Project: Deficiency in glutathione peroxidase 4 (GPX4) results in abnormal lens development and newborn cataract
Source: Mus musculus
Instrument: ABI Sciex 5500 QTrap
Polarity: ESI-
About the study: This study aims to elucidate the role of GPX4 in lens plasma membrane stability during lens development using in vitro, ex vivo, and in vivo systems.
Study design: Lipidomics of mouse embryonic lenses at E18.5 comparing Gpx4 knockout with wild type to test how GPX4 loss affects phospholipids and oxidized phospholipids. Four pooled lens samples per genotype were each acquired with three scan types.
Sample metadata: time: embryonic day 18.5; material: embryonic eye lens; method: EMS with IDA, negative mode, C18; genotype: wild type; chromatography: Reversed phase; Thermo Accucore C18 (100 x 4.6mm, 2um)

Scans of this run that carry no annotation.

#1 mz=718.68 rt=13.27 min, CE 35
strong (>30%): 254.67
medium (5-30%): 428.45 444.63
weak (<5%): 394.58 430.20 455.46 548.58

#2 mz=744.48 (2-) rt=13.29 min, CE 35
strong (>30%): 254.49 280.57 479.73 744.34
medium (5-30%): 255.31 282.68 505.76
weak (<5%): 281.60

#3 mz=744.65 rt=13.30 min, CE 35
strong (>30%): 254.81 280.67 479.89
medium (5-30%): 252.20 282.77 461.80 488.03 505.77 560.55 724.59 744.55
weak (<5%): 311.18 347.06

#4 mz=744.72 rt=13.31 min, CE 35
strong (>30%): 254.66 280.58
medium (5-30%): 254.26 282.70 308.73 479.66 505.80
weak (<5%): 281.39 284.19 368.44 664.48 704.74

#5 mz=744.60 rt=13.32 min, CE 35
strong (>30%): 254.65 280.60
medium (5-30%): 282.47 377.52
weak (<5%): 438.30 464.30

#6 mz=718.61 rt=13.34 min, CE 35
strong (>30%): 254.58
medium (5-30%): 255.47 479.73
weak (<5%): 498.48 718.73

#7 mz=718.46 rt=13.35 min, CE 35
strong (>30%): 254.67
medium (5-30%): 226.91 282.80 479.74 718.25
weak (<5%): 554.52 718.74

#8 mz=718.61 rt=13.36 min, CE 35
strong (>30%): 254.55
medium (5-30%): 256.02 323.30 388.56 468.38
weak (<5%): 314.54 336.36 430.35

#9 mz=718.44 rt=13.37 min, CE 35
strong (>30%): 254.63
medium (5-30%): 376.37
weak (<5%): 466.57

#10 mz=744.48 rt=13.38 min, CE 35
strong (>30%): 254.66 280.69
medium (5-30%): 281.52

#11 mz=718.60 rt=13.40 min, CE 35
strong (>30%): 254.56
medium (5-30%): 255.60 426.38
weak (<5%): 462.52 468.45 488.49 587.78 609.94

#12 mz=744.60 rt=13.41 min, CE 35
strong (>30%): 254.57 280.62
medium (5-30%): 282.65
weak (<5%): 366.54 555.50

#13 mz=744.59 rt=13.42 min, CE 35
strong (>30%): 280.57
medium (5-30%): 254.43 254.82 282.70
weak (<5%): 364.11 397.62 452.19

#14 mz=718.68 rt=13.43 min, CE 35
strong (>30%): 254.59
medium (5-30%): 698.62
weak (<5%): 374.33 398.43 461.73 464.20 479.85 574.43

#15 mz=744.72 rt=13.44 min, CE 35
strong (>30%): 254.75 280.71
medium (5-30%): 281.67 282.62 479.76 505.93 744.44
weak (<5%): 255.34 283.89 462.55 644.67 704.37

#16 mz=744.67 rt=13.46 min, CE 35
strong (>30%): 280.60
medium (5-30%): 254.75 281.59
weak (<5%): 282.48 308.55 394.86 500.32

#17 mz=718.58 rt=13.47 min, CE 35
strong (>30%): 254.58
medium (5-30%): 255.79 479.86
weak (<5%): 152.42 282.39 440.31 474.36 494.48 512.44

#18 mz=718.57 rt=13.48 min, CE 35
strong (>30%): 254.55
medium (5-30%): 479.76 718.29
weak (<5%): 280.80

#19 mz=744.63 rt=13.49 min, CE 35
strong (>30%): 280.73 282.83
medium (5-30%): 254.41 254.94 283.90 326.57 470.21

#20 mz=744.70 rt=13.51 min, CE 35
strong (>30%): 254.62 280.57
medium (5-30%): 282.72 410.28
weak (<5%): 177.39 432.42 436.65 438.50

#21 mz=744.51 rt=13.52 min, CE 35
strong (>30%): 254.44 280.66 281.54 744.11
medium (5-30%): 282.65 308.76 310.66 505.76

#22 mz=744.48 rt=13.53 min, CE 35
strong (>30%): 254.57 280.65 744.37
medium (5-30%): 281.60 308.66 505.75
weak (<5%): 255.38 282.60

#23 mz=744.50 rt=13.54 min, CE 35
strong (>30%): 254.31 280.55
medium (5-30%): 281.62 406.44

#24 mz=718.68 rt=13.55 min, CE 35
strong (>30%): 254.62
medium (5-30%): 479.72 508.20 718.64
weak (<5%): 461.74 598.75

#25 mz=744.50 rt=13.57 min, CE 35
strong (>30%): 254.73 280.55
medium (5-30%): 281.78
weak (<5%): 282.54

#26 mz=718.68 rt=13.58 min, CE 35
strong (>30%): 254.60
medium (5-30%): 486.48
weak (<5%): 255.35 256.41 281.57 298.20 461.82 479.75 574.57 678.48

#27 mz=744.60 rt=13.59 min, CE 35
strong (>30%): 254.62 280.66
medium (5-30%): 282.78 328.55

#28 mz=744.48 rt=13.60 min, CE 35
strong (>30%): 254.56 280.59

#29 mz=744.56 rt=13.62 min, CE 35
strong (>30%): 254.73 280.56
medium (5-30%): 152.28 281.95 282.63 390.24 394.43 428.73
weak (<5%): 548.43

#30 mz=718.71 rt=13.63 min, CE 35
strong (>30%): 254.58 479.71
medium (5-30%): 388.64 461.82 463.56 618.38 658.52 678.55
weak (<5%): 282.42 410.90

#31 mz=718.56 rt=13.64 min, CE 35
strong (>30%): 254.66
medium (5-30%): 479.87 718.25

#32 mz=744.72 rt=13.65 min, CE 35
strong (>30%): 254.53 280.68
medium (5-30%): 282.77 505.90
weak (<5%): 308.82 479.64

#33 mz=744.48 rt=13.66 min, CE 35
strong (>30%): 254.63 280.69
medium (5-30%): 252.80 282.56 479.83 505.88 744.15
weak (<5%): 281.48 424.62

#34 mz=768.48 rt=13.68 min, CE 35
strong (>30%): 254.63 304.62 306.61 435.61 479.76 718.27 768.61
medium (5-30%): 280.89 302.56 303.46 332.64 370.27 392.34 398.49 461.73 488.67 492.45 539.40 584.43 668.60 688.57 700.02

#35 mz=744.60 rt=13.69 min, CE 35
strong (>30%): 254.56 280.66
medium (5-30%): 424.65 456.98 604.58

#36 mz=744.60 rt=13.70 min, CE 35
strong (>30%): 254.64 280.63 744.34
medium (5-30%): 282.43 461.80 479.85 505.83 560.50
weak (<5%): 368.82 446.34 480.30 510.63 515.58 664.62

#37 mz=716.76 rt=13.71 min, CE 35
strong (>30%): 280.68 492.53 512.40
medium (5-30%): 252.99 254.73 314.83 318.60 320.54 352.49 376.35 406.40 451.68 452.52 500.55 558.15 576.50 716.55
weak (<5%): 408.42

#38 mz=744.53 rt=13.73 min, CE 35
strong (>30%): 280.60
medium (5-30%): 254.60 281.53 282.64 479.70 744.25
weak (<5%): 480.49 505.71

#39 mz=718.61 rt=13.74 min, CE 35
strong (>30%): 254.44
medium (5-30%): 255.63 308.47 338.44 380.62 426.55 438.36
weak (<5%): 354.39 423.58 476.42

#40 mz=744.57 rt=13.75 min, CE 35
strong (>30%): 254.65 280.64 744.27
medium (5-30%): 308.64 479.84 505.83
weak (<5%): 281.82 432.24 487.74

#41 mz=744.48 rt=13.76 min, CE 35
strong (>30%): 254.65 280.73
medium (5-30%): 282.49 314.38 412.45 676.78 744.54
weak (<5%): 368.55 451.11 484.74

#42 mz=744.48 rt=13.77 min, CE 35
strong (>30%): 254.38 280.77
medium (5-30%): 282.48 377.55
weak (<5%): 404.73 479.74

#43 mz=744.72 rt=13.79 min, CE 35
strong (>30%): 280.47
medium (5-30%): 254.69 281.57 308.54 376.36 500.81 576.67
weak (<5%): 255.22 328.38 381.38 384.00 514.38

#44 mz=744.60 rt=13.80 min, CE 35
strong (>30%): 254.56 280.79
medium (5-30%): 253.96 282.71 431.30 524.59
weak (<5%): 278.46

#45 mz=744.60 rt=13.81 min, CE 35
strong (>30%): 254.63 280.66
medium (5-30%): 314.61 400.56 476.31

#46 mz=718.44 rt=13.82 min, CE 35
strong (>30%): 254.64 255.34

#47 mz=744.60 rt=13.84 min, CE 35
strong (>30%): 254.52 280.51 594.22 744.34
medium (5-30%): 281.74 374.28 479.84
weak (<5%): 252.82 255.48 308.46 326.86 370.26 394.13 438.31 487.99 505.82 512.50 644.67

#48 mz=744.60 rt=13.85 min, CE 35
strong (>30%): 254.56 280.58
medium (5-30%): 252.48 282.44 308.66 390.03 479.74 505.74 624.48 724.62 744.23
weak (<5%): 223.42 281.65 283.00 334.58 458.37

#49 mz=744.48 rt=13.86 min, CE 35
strong (>30%): 254.58 280.46
medium (5-30%): 281.43 450.45
weak (<5%): 358.35

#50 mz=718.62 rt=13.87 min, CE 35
strong (>30%): 254.65
medium (5-30%): 330.60 574.58
weak (<5%): 506.55

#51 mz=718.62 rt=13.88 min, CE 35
strong (>30%): 254.54
medium (5-30%): 253.49 344.48 422.37 448.29 479.81 490.44 514.41 554.72 718.23
weak (<5%): 255.70 281.64 282.90 404.59 445.58 549.48 630.72 670.71

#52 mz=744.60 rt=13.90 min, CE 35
strong (>30%): 254.55 280.64 282.61
medium (5-30%): 308.84 342.45 366.38
weak (<5%): 449.46 500.31 544.54

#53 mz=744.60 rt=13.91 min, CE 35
strong (>30%): 254.56 280.54
medium (5-30%): 255.72 282.75 479.94 744.26 744.65
weak (<5%): 369.34 420.15 432.50 477.82 505.65 506.18 584.31 704.85

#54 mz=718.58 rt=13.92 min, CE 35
strong (>30%): 254.55
medium (5-30%): 718.19
weak (<5%): 390.41 429.43 454.62 479.93 658.59

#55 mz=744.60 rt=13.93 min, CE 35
strong (>30%): 254.52 280.64
medium (5-30%): 281.64 397.69 479.74 724.66
weak (<5%): 252.69 369.26 447.41 461.85 480.46 490.20 744.73

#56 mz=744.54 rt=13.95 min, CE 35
strong (>30%): 254.42 280.56 479.64 744.34
medium (5-30%): 282.19 704.75
weak (<5%): 303.81 505.77 560.44

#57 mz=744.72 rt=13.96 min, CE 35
strong (>30%): 254.53 280.57
medium (5-30%): 281.67 282.75 308.54 352.90 479.80 496.38 505.88 560.50 724.92 744.64
weak (<5%): 432.47 480.55 487.73 500.30 684.78

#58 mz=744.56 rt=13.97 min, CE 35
strong (>30%): 254.68 280.66 282.30
medium (5-30%): 479.74 492.72 744.22
weak (<5%): 505.62 549.78 664.72

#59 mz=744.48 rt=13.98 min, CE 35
strong (>30%): 280.32 280.73 479.76 744.18
medium (5-30%): 254.45 281.44 282.91 500.52 505.83

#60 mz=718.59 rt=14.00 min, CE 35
strong (>30%): 254.63
medium (5-30%): 400.53 487.85 490.50
weak (<5%): 354.42 359.38 416.58 436.38 450.38

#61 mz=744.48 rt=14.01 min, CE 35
strong (>30%): 254.64 280.59 282.78 479.69 744.30
medium (5-30%): 452.35 505.77 724.91
weak (<5%): 306.36 337.11 366.42 610.70

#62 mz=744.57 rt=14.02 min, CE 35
strong (>30%): 280.72 308.64 744.46
medium (5-30%): 254.30 254.69 281.64 479.80 497.76 505.92
weak (<5%): 252.51 470.34

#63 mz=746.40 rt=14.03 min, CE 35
strong (>30%): 254.15 254.71 280.63 282.84 338.41 462.40 503.00 540.62 678.58
medium (5-30%): 281.49 322.26 436.50 507.74 550.62
